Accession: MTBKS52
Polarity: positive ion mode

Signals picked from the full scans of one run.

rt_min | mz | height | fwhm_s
4.85 | 855.137 | 1.0e2 | 3
4.85 | 854.137 | 8.7e1 | 3
4.85 | 802.873 | 5.7e1 | 3
4.85 | 1654.351 | 5.4e1 | 2
4.85 | 815.186 | 4.2e1 | 4
4.85 | 1656.340 | 3.8e1 | 3
4.85 | 428.065 | 3.6e1 | 3
4.85 | 177.053 | 9.8e1 | 5
4.85 | 833.212 | 5.2e1 | 4
4.85 | 856.154 | 4.0e1 | 3
4.85 | 417.168 | 3.7e1 | 3
4.85 | 816.206 | 3.6e1 | 3
4.85 | 813.168 | 3.5e1 | 4
4.85 | 827.658 | 3.0e1 | 4
4.85 | 678.079 | 3.0e1 | 4
4.85 | 195.067 | 2.8e1 | 3
4.86 | 1293.334 | 7.9e1 | 3
4.86 | 800.212 | 5.4e1 | 6
4.87 | 1542.431 | 9.6e1 | 4
4.87 | 1625.331 | 5.5e1 | 3
4.87 | 211.132 | 3.6e1 | 5
4.87 | 1265.342 | 3.5e1 | 3
4.87 | 1593.400 | 3.5e1 | 3
4.87 | 1511.417 | 3.4e1 | 2
4.87 | 1233.312 | 3.3e1 | 3
4.87 | 565.152 | 3.0e1 | 6
4.87 | 479.098 | 2.6e1 | 3
4.87 | 797.133 | 2.3e1 | 4
4.88 | 824.139 | 1.1e2 | 3
4.88 | 1594.346 | 8.2e1 | 5
4.88 | 1563.393 | 5.9e1 | 2
4.88 | 1564.333 | 4.9e1 | 5
4.88 | 763.187 | 4.4e1 | 5
4.88 | 809.161 | 3.5e1 | 5
4.89 | 624.280 | 5.3e1 | 9
4.89 | 797.653 | 4.5e1 | 3
4.89 | 648.074 | 3.9e1 | 3
4.90 | 625.175 | 5.5e1 | 7
4.90 | 386.126 | 4.6e1 | 4
4.90 | 770.692 | 4.3e1 | 4
4.90 | 141.959 | 3.6e1 | 12
4.90 | 607.170 | 3.6e1 | 4
4.90 | 547.119 | 3.5e1 | 3
4.90 | 649.081 | 3.3e1 | 3
4.91 | 441.171 | 4.8e1 | 3
4.91 | 708.095 | 2.8e1 | 3
4.92 | 569.188 | 3.3e1 | 3
4.92 | 852.265 | 2.7e1 | 4
4.93 | 463.121 | 8.6e1 | 3
4.93 | 596.272 | 5.8e1 | 6
4.94 | 851.246 | 5.9e1 | 5
4.94 | 389.140 | 4.9e1 | 3
4.94 | 225.071 | 4.5e1 | 3
4.95 | 321.060 | 3.5e1 | 4
4.95 | 706.301 | 2.6e1 | 5
4.96 | 712.246 | 2.7e1 | 3
4.96 | 579.167 | 8.3e1 | 3
4.96 | 355.111 | 8.1e1 | 5
4.96 | 567.166 | 7.9e1 | 3
4.96 | 182.192 | 7.2e1 | 6
4.96 | 495.131 | 4.6e1 | 4
4.96 | 373.123 | 3.0e1 | 4
4.97 | 581.153 | 5.7e1 | 4
4.97 | 331.161 | 3.3e1 | 2
4.98 | 355.117 | 6.0e1 | 5
4.98 | 557.160 | 2.2e1 | 3
4.99 | 624.276 | 4.6e1 | 4
4.99 | 336.187 | 3.3e1 | 2
5.00 | 595.272 | 4.1e1 | 7
5.00 | 690.188 | 2.4e1 | 3
5.01 | 534.209 | 3.8e1 | 5
5.01 | 831.234 | 3.1e1 | 4
5.02 | 189.089 | 6.0e1 | 2
5.03 | 569.308 | 1.1e2 | 3
5.03 | 515.183 | 6.3e1 | 3
5.03 | 510.229 | 4.6e1 | 3
5.04 | 661.172 | 7.7e1 | 4
5.04 | 493.129 | 5.4e1 | 5
5.04 | 141.956 | 2.8e1 | 4
5.05 | 638.184 | 5.4e1 | 4
5.05 | 561.155 | 5.1e1 | 4
5.05 | 493.133 | 4.4e1 | 3
5.06 | 331.080 | 6.2e1 | 4
5.06 | 141.960 | 3.0e1 | 14
5.07 | 589.185 | 5.4e1 | 2
5.07 | 596.278 | 6.0e1 | 5
5.07 | 341.133 | 2.4e1 | 3
5.11 | 289.092 | 3.9e1 | 4
5.11 | 145.050 | 3.7e1 | 3
5.11 | 103.037 | 2.3e1 | 3
5.12 | 442.224 | 8.0e1 | 4
5.12 | 163.061 | 6.3e1 | 3
5.12 | 127.038 | 4.9e1 | 3
5.12 | 351.066 | 3.4e1 | 5
5.13 | 551.177 | 4.9e1 | 3
5.13 | 358.269 | 4.4e1 | 3
5.14 | 787.208 | 1.1e2 | 4
5.14 | 552.254 | 7.0e1 | 5
5.15 | 804.217 | 2.9e1 | 4
5.15 | 823.194 | 2.7e1 | 3
